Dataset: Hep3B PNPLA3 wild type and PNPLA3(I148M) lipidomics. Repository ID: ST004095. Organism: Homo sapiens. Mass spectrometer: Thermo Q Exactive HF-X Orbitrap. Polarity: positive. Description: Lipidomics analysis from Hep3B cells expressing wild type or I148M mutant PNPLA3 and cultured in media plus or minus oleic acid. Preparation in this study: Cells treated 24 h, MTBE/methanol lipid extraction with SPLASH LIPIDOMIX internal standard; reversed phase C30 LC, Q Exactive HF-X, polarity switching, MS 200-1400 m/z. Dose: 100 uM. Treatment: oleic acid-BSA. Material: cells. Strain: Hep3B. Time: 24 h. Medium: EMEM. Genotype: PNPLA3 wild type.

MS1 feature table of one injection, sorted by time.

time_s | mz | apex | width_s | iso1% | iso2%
604 | 861.547 | 1.5e6 | 8 | 56 | 21
604 | 695.531 | 5.7e5 | 14 | - | -
605 | 883.529 | 6.7e5 | 8 | 45 | -
606 | 794.508 | 6.3e5 | 11 | - | -
606 | 818.569 | 7.3e6 | 14 | 53 | 13
606 | 760.512 | 6.4e6 | 13 | 49 | -
606 | 722.569 | 8.8e5 | 35 | - | -
606 | 747.517 | 6.3e5 | 13 | - | -
606 | 840.550 | 6.1e5 | 15 | 67 | -
606 | 820.515 | 5.4e5 | 30 | - | -
607 | 715.574 | 5.2e6 | 14 | 42 | 11
607 | 780.469 | 1.6e6 | 14 | - | -
607 | 780.486 | 1.5e6 | 10 | 49 | 37
608 | 774.219 | 1.2e6 | 13 | - | -
608 | 786.966 | 1.1e6 | 11 | - | -
609 | 835.588 | 1.9e6 | 15 | - | -
609 | 818.508 | 1.9e6 | 14 | 53 | -
609 | 781.624 | 6.7e5 | 7 | - | -
609 | 1560.099 | 5.4e5 | 8 | 119 | 59
610 | 1046.659 | 4.6e6 | 7 | 48 | 20
610 | 836.544 | 3.9e6 | 11 | 49 | 15
610 | 1041.703 | 3.8e6 | 7 | 58 | 21
610 | 520.508 | 1.9e6 | 8 | 35 | -
610 | 824.591 | 1.8e6 | 13 | 48 | -
610 | 1006.668 | 1.7e6 | 7 | 65 | 25
610 | 781.472 | 8.5e5 | 10 | - | -
610 | 214.427 | 7.5e5 | 24 | - | -
611 | 815.541 | 7.3e5 | 9 | 61 | -
611 | 870.523 | 6.9e5 | 13 | - | -
611 | 787.981 | 5.6e5 | 16 | - | -
612 | 780.619 | 1.3e6 | 14 | - | -
612 | 524.504 | 8.8e5 | 9 | - | -
612 | 214.422 | 7.6e5 | 19 | - | -
612 | 938.510 | 5.9e5 | 14 | 59 | -
613 | 776.521 | 7.8e6 | 8 | 55 | -
613 | 1586.114 | 7.5e5 | 7 | 102 | 57
613 | 914.574 | 7.4e5 | 6 | - | -
613 | 814.560 | 6.9e5 | 11 | - | -
613 | 964.525 | 5.5e5 | 11 | - | -
614 | 890.575 | 8.2e5 | 7 | 64 | -
